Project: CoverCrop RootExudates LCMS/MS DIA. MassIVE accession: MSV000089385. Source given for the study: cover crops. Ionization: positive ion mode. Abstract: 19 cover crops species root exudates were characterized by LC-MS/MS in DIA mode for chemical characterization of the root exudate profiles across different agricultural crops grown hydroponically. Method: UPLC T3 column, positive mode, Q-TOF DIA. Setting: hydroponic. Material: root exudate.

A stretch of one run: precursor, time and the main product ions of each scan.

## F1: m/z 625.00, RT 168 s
261.1315 [1.00] 275.1103 [0.14]
262.1352 [0.13] 273.0950 [0.11]
138.0551 [0.06] 112.1124 [0.06]
279.0939 [0.05] 407.1879 [0.05]
84.9604 [0.05] 201.0475 [0.05]
107.0494 [0.04] 91.0549 [0.04]
114.0920 [0.04] 213.0918 [0.03]
217.1047 [0.03] 261.2953 [0.03]
352.1839 [0.03] 433.1490 [0.03]

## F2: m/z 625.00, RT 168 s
261.1310 [1.00] 275.1107 [0.19]
273.0947 [0.12] 262.1345 [0.11]
138.0553 [0.06] 112.1121 [0.05]
407.1891 [0.05] 279.0941 [0.05]
107.0500 [0.04] 201.0471 [0.04]
213.0920 [0.04] 84.9597 [0.04]
91.0543 [0.04] 217.1039 [0.03]
114.0926 [0.03] 261.2949 [0.03]
277.0977 [0.03] 119.0497 [0.03]

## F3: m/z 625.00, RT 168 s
261.1313 [1.00] 275.1103 [0.23]
273.0948 [0.13] 262.1353 [0.11]
407.1889 [0.05] 84.9604 [0.04]
217.1055 [0.04] 279.0944 [0.04]
91.0544 [0.04] 138.0556 [0.04]
107.0499 [0.04] 112.1123 [0.04]
213.0906 [0.04] 261.2951 [0.03]
201.0466 [0.03] 114.0916 [0.03]
214.1444 [0.03] 276.1139 [0.02]

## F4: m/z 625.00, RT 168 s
261.1310 [1.00] 275.1099 [0.25]
273.0944 [0.13] 262.1347 [0.11]
217.1043 [0.05] 407.1892 [0.04]
84.9601 [0.04] 91.0546 [0.04]
201.0477 [0.04] 107.0502 [0.04]
279.0933 [0.04] 213.0908 [0.03]
261.2947 [0.03] 112.1127 [0.03]
114.0920 [0.03] 119.0497 [0.03]
138.0552 [0.03] 214.1442 [0.03]

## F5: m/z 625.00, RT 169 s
261.1313 [1.00] 275.1104 [0.23]
273.0949 [0.12] 262.1347 [0.12]
217.1055 [0.04] 407.1890 [0.04]
91.0545 [0.04] 279.0940 [0.03]
261.2951 [0.03] 107.0492 [0.03]
84.9598 [0.03] 201.0469 [0.03]
213.0920 [0.03] 277.1003 [0.03]
112.1124 [0.03] 214.1443 [0.03]
114.0918 [0.03] 119.0502 [0.03]

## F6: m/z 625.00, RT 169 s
261.1311 [1.00] 275.1103 [0.18]
262.1347 [0.12] 273.0945 [0.11]
407.1882 [0.04] 213.0920 [0.04]
107.0498 [0.04] 279.0942 [0.03]
91.0546 [0.03] 261.2950 [0.03]
84.9600 [0.03] 201.0463 [0.03]
119.0505 [0.03] 277.0995 [0.03]
112.1124 [0.03] 217.1034 [0.02]
114.0926 [0.02] 214.1442 [0.02]

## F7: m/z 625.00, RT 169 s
261.1313 [1.00] 262.1349 [0.11]
275.1103 [0.11] 273.0943 [0.08]
91.0544 [0.04] 407.1895 [0.04]
213.0914 [0.04] 261.2949 [0.03]
201.0473 [0.03] 279.0945 [0.03]
84.9600 [0.03] 107.0498 [0.03]
112.1122 [0.03] 277.0981 [0.03]
114.0921 [0.02] 119.0494 [0.02]
214.1445 [0.02] 596.2563 [0.02]

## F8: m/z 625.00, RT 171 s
261.1310 [1.00] 213.0909 [0.15]
273.0947 [0.12] 262.1350 [0.11]
91.0542 [0.10] 119.0497 [0.08]
407.1891 [0.07] 107.0492 [0.07]
114.0921 [0.06] 279.0942 [0.06]
84.9598 [0.06] 201.0468 [0.06]
281.1481 [0.05] 214.1425 [0.05]
69.0444 [0.04] 215.0537 [0.04]
112.1128 [0.04] 265.1908 [0.04]

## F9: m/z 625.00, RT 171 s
261.1312 [1.00] 213.0913 [0.36]
91.0546 [0.28] 119.0491 [0.20]
273.0943 [0.19] 107.0495 [0.15]
407.1897 [0.15] 281.1468 [0.13]
114.0913 [0.13] 279.0942 [0.12]
69.0448 [0.12] 262.1354 [0.12]
84.9599 [0.11] 201.0471 [0.11]
214.1434 [0.09] 152.0656 [0.08]
215.0520 [0.08] 265.1912 [0.07]

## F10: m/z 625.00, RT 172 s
213.0911 [1.00] 261.1314 [0.93]
91.0541 [0.68] 119.0494 [0.54]
273.0948 [0.34] 107.0496 [0.32]
407.1888 [0.30] 281.1479 [0.29]
279.0939 [0.27] 114.0915 [0.27]
69.0447 [0.24] 84.9596 [0.24]
201.0467 [0.23] 214.1438 [0.19]
158.0964 [0.18] 393.2463 [0.18]
112.1127 [0.18] 393.1734 [0.17]

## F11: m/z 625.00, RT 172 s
213.0913 [1.00] 91.0546 [0.73]
119.0498 [0.59] 261.1314 [0.47]
107.0501 [0.39] 407.1888 [0.35]
281.1482 [0.35] 273.0953 [0.34]
201.0474 [0.27] 279.0934 [0.26]
114.0919 [0.25] 84.9599 [0.24]
69.0446 [0.23] 112.1126 [0.20]
393.2480 [0.19] 132.0668 [0.18]
158.0956 [0.18] 214.1441 [0.17]

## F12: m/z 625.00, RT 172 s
213.0906 [1.00] 91.0541 [0.73]
119.0494 [0.55] 279.0934 [0.40]
407.1895 [0.40] 281.1472 [0.39]
107.0488 [0.37] 201.0473 [0.34]
273.0955 [0.32] 261.1310 [0.29]
114.0918 [0.29] 84.9597 [0.28]
158.0966 [0.25] 393.2473 [0.21]
69.0441 [0.21] 138.0555 [0.20]
96.0452 [0.20] 323.1112 [0.18]

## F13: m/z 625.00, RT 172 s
213.0909 [1.00] 91.0544 [0.74]
119.0496 [0.60] 281.1470 [0.56]
407.1877 [0.56] 107.0494 [0.54]
158.0966 [0.45] 273.0954 [0.44]
279.0938 [0.38] 201.0470 [0.38]
393.2482 [0.36] 114.0916 [0.35]
84.9599 [0.31] 138.0559 [0.30]
112.1123 [0.29] 204.9818 [0.26]
96.0450 [0.26] 323.1109 [0.26]

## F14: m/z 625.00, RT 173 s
281.1477 [1.00] 213.0917 [0.91]
91.0545 [0.76] 107.0494 [0.75]
407.1885 [0.71] 158.0967 [0.68]
279.0928 [0.60] 273.0942 [0.57]
119.0496 [0.55] 114.0918 [0.54]
201.0466 [0.53] 393.2466 [0.45]
84.9598 [0.45] 138.0553 [0.44]
323.1119 [0.41] 143.0754 [0.41]
115.0548 [0.40] 204.9809 [0.40]

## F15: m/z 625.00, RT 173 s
281.1471 [1.00] 107.0499 [0.55]
158.0965 [0.54] 114.0914 [0.47]
213.0917 [0.46] 407.1892 [0.42]
273.0949 [0.42] 279.0933 [0.41]
204.9812 [0.38] 393.2473 [0.38]
201.0468 [0.37] 138.0547 [0.36]
119.0505 [0.36] 91.0541 [0.34]
112.1125 [0.33] 84.9601 [0.32]
323.1109 [0.31] 115.0540 [0.26]

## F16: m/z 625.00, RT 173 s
281.1478 [1.00] 158.0964 [0.60]
204.9808 [0.48] 107.0499 [0.46]
114.0917 [0.43] 273.0945 [0.39]
279.0934 [0.39] 201.0464 [0.37]
407.1878 [0.36] 393.2474 [0.34]
91.0544 [0.29] 138.0552 [0.29]
323.1100 [0.28] 143.0744 [0.28]
112.1124 [0.28] 84.9596 [0.26]
96.0449 [0.25] 115.0542 [0.24]

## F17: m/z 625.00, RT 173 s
281.1470 [1.00] 204.9812 [0.77]
158.0964 [0.74] 107.0498 [0.52]
273.0949 [0.44] 393.2482 [0.40]
323.1098 [0.39] 407.1884 [0.37]
279.0943 [0.36] 114.0919 [0.35]
201.0465 [0.34] 115.0548 [0.32]
143.0740 [0.31] 84.9603 [0.29]
112.1121 [0.28] 436.1785 [0.27]
213.0906 [0.27] 91.0543 [0.25]

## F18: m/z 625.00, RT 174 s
204.9811 [1.00] 158.0967 [0.97]
281.1475 [0.92] 107.0493 [0.55]
323.1096 [0.55] 273.0949 [0.50]
393.2471 [0.46] 279.0934 [0.45]
201.0470 [0.39] 407.1896 [0.37]
436.1784 [0.37] 114.0913 [0.36]
112.1128 [0.35] 91.0545 [0.35]
115.0539 [0.34] 143.0736 [0.34]
84.9597 [0.32] 304.1383 [0.28]

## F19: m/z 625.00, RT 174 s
204.9806 [1.00] 158.0966 [0.97]
323.1103 [0.66] 281.1473 [0.55]
107.0493 [0.54] 273.0951 [0.53]
393.2469 [0.43] 436.1793 [0.40]
279.0933 [0.34] 115.0539 [0.33]
143.0734 [0.32] 407.1874 [0.30]
201.0470 [0.29] 121.0289 [0.27]
114.0917 [0.27] 91.0544 [0.26]
160.9914 [0.25] 190.1230 [0.25]

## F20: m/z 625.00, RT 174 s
158.0964 [1.00] 204.9808 [0.93]
323.1105 [0.67] 273.0946 [0.58]
107.0494 [0.51] 393.2467 [0.38]
281.1467 [0.37] 143.0736 [0.35]
436.1789 [0.34] 115.0542 [0.33]
279.0928 [0.29] 407.1889 [0.27]
190.1232 [0.27] 121.0285 [0.26]
160.9913 [0.25] 201.0466 [0.24]
91.0543 [0.24] 119.0498 [0.24]

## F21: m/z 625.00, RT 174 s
158.0964 [1.00] 204.9810 [0.61]
323.1104 [0.56] 273.0945 [0.55]
107.0497 [0.44] 393.2468 [0.33]
143.0732 [0.33] 115.0541 [0.31]
190.1226 [0.29] 436.1798 [0.26]
119.0495 [0.25] 91.0546 [0.24]
279.0933 [0.24] 281.1473 [0.24]
201.0471 [0.23] 319.1358 [0.23]
407.1872 [0.22] 83.0605 [0.21]

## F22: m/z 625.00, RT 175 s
158.0965 [1.00] 273.0945 [0.62]
107.0494 [0.40] 323.1105 [0.39]
204.9813 [0.35] 393.2466 [0.34]
143.0736 [0.34] 115.0539 [0.30]
190.1226 [0.30] 96.0447 [0.26]
319.1364 [0.26] 91.0543 [0.24]
279.0940 [0.24] 119.0496 [0.23]
201.0465 [0.21] 147.0443 [0.21]
213.0916 [0.20] 84.9595 [0.20]

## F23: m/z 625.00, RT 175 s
158.0966 [1.00] 273.0951 [0.56]
107.0499 [0.38] 190.1229 [0.34]
115.0539 [0.32] 393.2471 [0.31]
143.0731 [0.30] 96.0449 [0.27]
319.1369 [0.26] 91.0548 [0.23]
279.0941 [0.22] 201.0472 [0.20]
147.0453 [0.20] 191.0715 [0.19]
323.1104 [0.18] 281.1472 [0.18]
213.0914 [0.17] 204.9817 [0.17]

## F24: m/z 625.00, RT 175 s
158.0963 [1.00] 273.0952 [0.47]
190.1230 [0.36] 107.0497 [0.34]
115.0542 [0.34] 96.0451 [0.32]
143.0735 [0.31] 393.2481 [0.30]
319.1370 [0.27] 91.0547 [0.20]
201.0471 [0.20] 119.0500 [0.19]
279.0943 [0.19] 84.9595 [0.19]
303.1413 [0.18] 213.0910 [0.17]
231.1209 [0.16] 304.1388 [0.15]

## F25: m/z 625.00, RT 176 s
158.0965 [1.00] 115.0538 [0.34]
107.0499 [0.32] 190.1228 [0.31]
273.0951 [0.31] 96.0447 [0.30]
143.0728 [0.29] 393.2472 [0.27]
319.1370 [0.24] 201.0476 [0.18]
279.0930 [0.18] 91.0541 [0.17]
213.0921 [0.17] 84.9597 [0.16]
303.1420 [0.16] 138.0564 [0.15]
112.1128 [0.15] 119.0495 [0.14]

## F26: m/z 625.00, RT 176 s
158.0966 [1.00] 143.0732 [0.31]
115.0542 [0.30] 96.0450 [0.26]
107.0495 [0.25] 393.2467 [0.24]
319.1365 [0.24] 273.0953 [0.22]
190.1230 [0.22] 84.9595 [0.15]
303.1412 [0.15] 213.0916 [0.14]
91.0541 [0.14] 279.0938 [0.13]
201.0472 [0.12] 152.0688 [0.12]
119.0494 [0.12] 231.1209 [0.12]

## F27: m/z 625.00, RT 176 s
158.0964 [1.00] 143.0729 [0.31]
115.0544 [0.28] 319.1362 [0.26]
107.0495 [0.23] 393.2462 [0.22]
96.0444 [0.19] 273.0957 [0.16]
152.0688 [0.15] 190.1229 [0.14]
279.0944 [0.14] 91.0545 [0.14]
303.1414 [0.14] 84.9596 [0.13]
213.0908 [0.13] 157.0890 [0.12]
304.1395 [0.12] 201.0468 [0.12]

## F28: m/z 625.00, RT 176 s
158.0963 [1.00] 143.0732 [0.32]
115.0540 [0.29] 107.0498 [0.24]
319.1366 [0.24] 393.2467 [0.20]
303.1422 [0.16] 91.0544 [0.15]
222.1490 [0.15] 152.0689 [0.15]
84.9598 [0.14] 279.0938 [0.14]
213.0913 [0.13] 96.0452 [0.13]
273.0947 [0.13] 159.0993 [0.12]
119.0506 [0.12] 157.0882 [0.12]

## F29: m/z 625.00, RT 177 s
158.0963 [1.00] 143.0726 [0.28]
319.1362 [0.27] 115.0542 [0.25]
107.0498 [0.25] 222.1497 [0.23]
393.2472 [0.22] 303.1416 [0.17]
213.0908 [0.15] 84.9601 [0.15]
91.0541 [0.14] 201.0469 [0.14]
279.0941 [0.14] 119.0499 [0.13]
157.0888 [0.13] 152.0695 [0.13]
304.1391 [0.13] 451.2160 [0.13]

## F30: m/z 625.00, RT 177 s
158.0964 [1.00] 319.1365 [0.35]
107.0495 [0.34] 143.0732 [0.28]
115.0540 [0.28] 393.2460 [0.25]
222.1485 [0.25] 303.1411 [0.23]
213.0906 [0.20] 84.9601 [0.19]
152.0682 [0.19] 91.0546 [0.18]
119.0495 [0.18] 281.1480 [0.17]
279.0931 [0.17] 201.0465 [0.15]
132.0664 [0.15] 304.1382 [0.15]

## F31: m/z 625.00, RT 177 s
158.0965 [1.00] 319.1360 [0.53]
107.0496 [0.45] 213.0909 [0.34]
393.2468 [0.32] 281.1479 [0.31]
303.1415 [0.31] 119.0500 [0.29]
222.1491 [0.29] 115.0538 [0.26]
143.0727 [0.26] 279.0930 [0.25]
84.9593 [0.25] 201.0463 [0.24]
132.0663 [0.23] 304.1380 [0.23]
91.0543 [0.22] 114.0916 [0.20]

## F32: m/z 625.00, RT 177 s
158.0963 [1.00] 319.1370 [0.81]
107.0495 [0.59] 213.0905 [0.53]
393.2470 [0.47] 303.1419 [0.47]
119.0495 [0.41] 84.9596 [0.38]
132.0670 [0.37] 451.2164 [0.37]
281.1479 [0.37] 201.0472 [0.36]
304.1382 [0.36] 279.0937 [0.35]
91.0547 [0.35] 138.0555 [0.33]
115.0544 [0.33] 222.1496 [0.32]

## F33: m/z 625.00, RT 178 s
319.1364 [1.00] 158.0962 [0.72]
213.0909 [0.70] 107.0492 [0.64]
393.2469 [0.54] 303.1411 [0.51]
281.1470 [0.48] 84.9601 [0.47]
119.0489 [0.46] 201.0468 [0.44]
451.2142 [0.42] 304.1372 [0.42]
91.0546 [0.41] 279.0940 [0.41]
132.0665 [0.41] 114.0913 [0.35]
138.0554 [0.34] 152.0678 [0.29]

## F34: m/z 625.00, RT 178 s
319.1366 [1.00] 213.0908 [0.76]
107.0495 [0.60] 158.0962 [0.52]
281.1478 [0.51] 393.2457 [0.46]
119.0493 [0.44] 304.1384 [0.41]
303.1415 [0.39] 132.0662 [0.39]
279.0932 [0.38] 451.2148 [0.38]
84.9600 [0.36] 201.0471 [0.35]
138.0555 [0.34] 91.0544 [0.34]
114.0920 [0.32] 366.2003 [0.32]

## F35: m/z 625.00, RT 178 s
319.1366 [1.00] 213.0905 [0.88]
107.0494 [0.61] 281.1467 [0.52]
393.2473 [0.44] 304.1375 [0.44]
119.0494 [0.43] 132.0657 [0.42]
138.0557 [0.39] 84.9598 [0.39]
451.2151 [0.38] 158.0959 [0.37]
303.1414 [0.36] 279.0930 [0.36]
366.1992 [0.34] 91.0545 [0.33]
225.0911 [0.33] 112.1120 [0.29]

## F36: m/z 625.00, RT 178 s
319.1361 [1.00] 213.0904 [0.93]
107.0493 [0.62] 281.1470 [0.61]
304.1382 [0.51] 119.0495 [0.48]
366.1999 [0.45] 451.2142 [0.43]
138.0548 [0.42] 393.2466 [0.41]
84.9597 [0.40] 279.0937 [0.38]
91.0544 [0.37] 132.0653 [0.36]
303.1418 [0.35] 201.0468 [0.35]
114.0910 [0.34] 225.0912 [0.32]

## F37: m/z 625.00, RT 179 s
319.1362 [1.00] 213.0909 [0.88]
281.1475 [0.78] 107.0494 [0.67]
119.0496 [0.54] 304.1380 [0.46]
366.2001 [0.44] 138.0557 [0.42]
132.0661 [0.41] 393.2467 [0.40]
114.0923 [0.38] 279.0942 [0.35]
84.9601 [0.34] 225.0912 [0.34]
451.2156 [0.33] 201.0472 [0.33]
91.0547 [0.32] 112.1124 [0.30]

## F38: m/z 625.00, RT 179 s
319.1360 [1.00] 281.1474 [0.94]
213.0908 [0.84] 107.0493 [0.63]
119.0493 [0.50] 304.1382 [0.47]
138.0558 [0.44] 114.0912 [0.44]
132.0662 [0.40] 366.1994 [0.39]
91.0542 [0.35] 279.0937 [0.35]
201.0470 [0.32] 393.2476 [0.32]
451.2144 [0.30] 84.9597 [0.29]
225.0907 [0.28] 112.1124 [0.26]

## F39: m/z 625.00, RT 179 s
319.1368 [1.00] 281.1476 [0.97]
213.0912 [0.87] 107.0495 [0.66]
119.0494 [0.48] 304.1378 [0.46]
114.0918 [0.43] 138.0554 [0.42]
132.0663 [0.39] 366.2000 [0.36]
91.0543 [0.32] 451.2144 [0.31]
393.2477 [0.31] 201.0471 [0.30]
279.0934 [0.30] 305.1544 [0.30]
84.9600 [0.29] 112.1124 [0.28]

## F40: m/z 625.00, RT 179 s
319.1363 [1.00] 213.0912 [0.84]
281.1477 [0.77] 107.0493 [0.57]
119.0496 [0.46] 304.1372 [0.44]
132.0659 [0.34] 114.0916 [0.34]
138.0556 [0.33] 84.9604 [0.32]
451.2141 [0.31] 305.1557 [0.31]
366.1995 [0.30] 91.0542 [0.30]
393.2469 [0.29] 279.0939 [0.26]
112.1124 [0.25] 201.0474 [0.24]

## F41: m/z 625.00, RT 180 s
319.1366 [1.00] 213.0914 [0.78]
107.0494 [0.55] 304.1367 [0.52]
281.1476 [0.48] 119.0490 [0.40]
305.1561 [0.35] 138.0554 [0.33]
132.0657 [0.33] 451.2148 [0.32]
366.1992 [0.28] 84.9601 [0.28]
91.0541 [0.27] 393.2459 [0.25]
279.0940 [0.25] 201.0469 [0.24]
114.0912 [0.24] 225.0922 [0.22]

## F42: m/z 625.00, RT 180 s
319.1365 [1.00] 213.0912 [0.68]
304.1370 [0.67] 107.0492 [0.48]
305.1552 [0.42] 119.0492 [0.34]
281.1477 [0.30] 132.0656 [0.30]
451.2140 [0.28] 138.0553 [0.26]
84.9599 [0.25] 366.2009 [0.24]
393.2472 [0.24] 279.0931 [0.23]
230.0804 [0.23] 91.0542 [0.22]
112.1127 [0.22] 201.0468 [0.21]

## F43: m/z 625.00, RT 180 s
319.1362 [1.00] 304.1370 [0.86]
213.0911 [0.63] 305.1542 [0.50]
107.0495 [0.47] 119.0494 [0.31]
451.2144 [0.29] 393.2461 [0.28]
132.0659 [0.27] 230.0813 [0.24]
84.9597 [0.24] 91.0548 [0.23]
279.0930 [0.23] 138.0558 [0.22]
201.0471 [0.21] 112.1126 [0.20]
345.1512 [0.20] 455.1168 [0.19]

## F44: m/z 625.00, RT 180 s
319.1368 [1.00] 304.1373 [0.73]
305.1552 [0.55] 213.0916 [0.51]
107.0494 [0.41] 451.2167 [0.26]
119.0496 [0.25] 393.2466 [0.23]
149.0703 [0.23] 279.0946 [0.22]
132.0653 [0.21] 84.9600 [0.21]
138.0559 [0.20] 201.0471 [0.19]
91.0546 [0.19] 455.1180 [0.18]
112.1130 [0.18] 230.0817 [0.18]

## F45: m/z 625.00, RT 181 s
319.1367 [1.00] 305.1559 [0.58]
304.1371 [0.54] 213.0911 [0.37]
107.0495 [0.36] 451.2154 [0.24]
393.2476 [0.24] 119.0499 [0.22]
138.0559 [0.20] 84.9601 [0.20]
149.0707 [0.20] 279.0938 [0.19]
277.1559 [0.18] 201.0471 [0.18]
112.1127 [0.17] 132.0667 [0.17]
261.1311 [0.17] 91.0543 [0.16]

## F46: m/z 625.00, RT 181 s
319.1370 [1.00] 305.1569 [0.61]
304.1379 [0.31] 107.0495 [0.30]
213.0911 [0.29] 451.2151 [0.23]
393.2470 [0.22] 84.9600 [0.17]
138.0561 [0.17] 119.0495 [0.17]
149.0703 [0.17] 112.1127 [0.16]
279.0937 [0.16] 201.0475 [0.15]
277.1561 [0.15] 91.0545 [0.15]
261.1313 [0.14] 77.0391 [0.13]

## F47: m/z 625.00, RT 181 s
319.1364 [1.00] 305.1568 [0.75]
107.0493 [0.31] 213.0916 [0.25]
451.2143 [0.24] 393.2462 [0.22]
119.0493 [0.17] 138.0557 [0.16]
261.1322 [0.16] 279.0937 [0.16]
304.1369 [0.16] 201.0467 [0.16]
84.9596 [0.15] 112.1120 [0.15]
91.0542 [0.14] 77.0387 [0.14]
320.1417 [0.13] 188.0934 [0.13]

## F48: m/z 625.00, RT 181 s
319.1368 [1.00] 305.1573 [0.89]
107.0494 [0.31] 451.2165 [0.25]
393.2468 [0.23] 213.0923 [0.19]
138.0555 [0.19] 119.0494 [0.17]
201.0483 [0.16] 112.1126 [0.15]
84.9601 [0.15] 91.0545 [0.13]
279.0940 [0.13] 188.0946 [0.13]
306.1621 [0.13] 261.1306 [0.13]
320.1396 [0.12] 77.0388 [0.12]

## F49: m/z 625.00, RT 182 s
305.1573 [1.00] 319.1364 [0.92]
107.0497 [0.31] 451.2144 [0.23]
393.2469 [0.23] 138.0553 [0.19]
201.0474 [0.14] 213.0923 [0.14]
119.0494 [0.13] 279.0933 [0.13]
84.9599 [0.13] 261.1306 [0.13]
320.1413 [0.12] 112.1121 [0.12]
306.1604 [0.12] 91.0542 [0.12]
77.0390 [0.12] 225.0903 [0.11]

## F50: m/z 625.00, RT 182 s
305.1572 [1.00] 319.1366 [0.76]
107.0494 [0.24] 393.2463 [0.19]
451.2146 [0.19] 138.0555 [0.16]
306.1610 [0.12] 279.0940 [0.12]
130.0508 [0.11] 201.0482 [0.11]
119.0500 [0.10] 100.1127 [0.10]
91.0545 [0.10] 320.1404 [0.10]
84.9598 [0.10] 225.0910 [0.10]
112.1124 [0.09] 261.1317 [0.09]

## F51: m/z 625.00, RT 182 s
305.1575 [1.00] 319.1365 [0.63]
107.0495 [0.23] 393.2471 [0.16]
451.2151 [0.16] 306.1612 [0.13]
130.0508 [0.12] 138.0556 [0.11]
112.1120 [0.09] 279.0931 [0.09]
100.1121 [0.09] 84.9598 [0.09]
201.0472 [0.08] 77.0393 [0.08]
320.1413 [0.08] 261.1314 [0.08]
225.0918 [0.07] 91.0541 [0.07]

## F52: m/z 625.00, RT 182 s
305.1571 [1.00] 319.1366 [0.62]
107.0494 [0.20] 451.2146 [0.15]
393.2466 [0.13] 130.0503 [0.13]
306.1610 [0.12] 100.1124 [0.09]
320.1398 [0.08] 112.1122 [0.08]
279.0937 [0.08] 84.0443 [0.08]
138.0555 [0.07] 275.1110 [0.07]
77.0388 [0.07] 84.9600 [0.07]
225.0919 [0.07] 91.0551 [0.07]

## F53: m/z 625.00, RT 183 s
305.1574 [1.00] 319.1366 [0.66]
107.0492 [0.19] 451.2154 [0.14]
306.1610 [0.13] 130.0504 [0.13]
393.2469 [0.12] 100.1124 [0.09]
320.1407 [0.09] 84.0444 [0.08]
275.1103 [0.07] 212.1288 [0.07]
77.0387 [0.07] 112.1123 [0.07]
84.9601 [0.06] 279.0931 [0.06]
455.1172 [0.05] 201.0477 [0.05]

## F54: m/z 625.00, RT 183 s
305.1574 [1.00] 319.1365 [0.61]
107.0495 [0.16] 130.0503 [0.12]
306.1605 [0.12] 451.2152 [0.10]
393.2457 [0.09] 100.1124 [0.08]
320.1387 [0.07] 275.1109 [0.07]
84.0442 [0.07] 112.1126 [0.06]
212.1283 [0.06] 137.0607 [0.06]
77.0387 [0.05] 84.9598 [0.05]
279.0932 [0.05] 225.0906 [0.05]

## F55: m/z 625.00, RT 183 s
305.1573 [1.00] 319.1365 [0.51]
107.0494 [0.15] 306.1612 [0.13]
130.0501 [0.12] 451.2146 [0.09]
100.1124 [0.08] 393.2468 [0.08]
84.0443 [0.07] 320.1403 [0.06]
212.1281 [0.06] 275.1103 [0.06]
112.1126 [0.06] 137.0608 [0.06]
77.0389 [0.05] 105.0338 [0.04]
84.9606 [0.04] 91.0545 [0.04]

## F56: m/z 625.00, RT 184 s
305.1572 [1.00] 319.1365 [0.35]
107.0494 [0.14] 306.1607 [0.13]
130.0503 [0.11] 451.2142 [0.08]
393.2466 [0.07] 100.1126 [0.07]
84.0447 [0.06] 105.0340 [0.06]
212.1291 [0.06] 77.0390 [0.05]
112.1122 [0.05] 137.0605 [0.05]
91.0546 [0.04] 320.1403 [0.04]
225.0922 [0.04] 279.0932 [0.04]

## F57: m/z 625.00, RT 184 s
305.1575 [1.00] 319.1366 [0.23]
306.1611 [0.13] 107.0496 [0.13]
130.0504 [0.10] 100.1126 [0.07]
451.2143 [0.07] 105.0340 [0.07]
393.2470 [0.06] 77.0390 [0.06]
84.0447 [0.06] 91.0546 [0.05]
212.1285 [0.05] 112.1127 [0.04]
213.0913 [0.04] 84.9605 [0.04]
119.0494 [0.04] 201.0466 [0.04]

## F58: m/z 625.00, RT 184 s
305.1573 [1.00] 319.1366 [0.15]
306.1608 [0.12] 107.0494 [0.11]
130.0501 [0.09] 105.0337 [0.08]
451.2143 [0.07] 100.1121 [0.06]
77.0386 [0.06] 393.2476 [0.05]
84.0444 [0.05] 213.0930 [0.05]
91.0546 [0.05] 212.1287 [0.04]
119.0499 [0.04] 112.1122 [0.04]
279.0940 [0.04] 225.0915 [0.04]

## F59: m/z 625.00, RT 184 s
305.1575 [1.00] 306.1613 [0.13]
319.1369 [0.11] 107.0494 [0.10]
130.0507 [0.09] 105.0339 [0.07]
451.2152 [0.07] 100.1125 [0.06]
77.0390 [0.05] 84.0449 [0.05]
393.2473 [0.05] 212.1290 [0.04]
91.0545 [0.04] 213.0927 [0.04]
119.0497 [0.04] 112.1122 [0.03]
225.0916 [0.03] 279.0942 [0.03]

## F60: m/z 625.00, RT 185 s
305.1574 [1.00] 306.1614 [0.13]
130.0505 [0.11] 107.0492 [0.09]
319.1370 [0.08] 100.1125 [0.07]
451.2152 [0.06] 84.0449 [0.06]
212.1282 [0.06] 105.0340 [0.04]
77.0389 [0.04] 393.2469 [0.04]
112.1124 [0.03] 225.0909 [0.03]
305.3343 [0.03] 307.1639 [0.03]
91.0549 [0.03] 279.0950 [0.03]
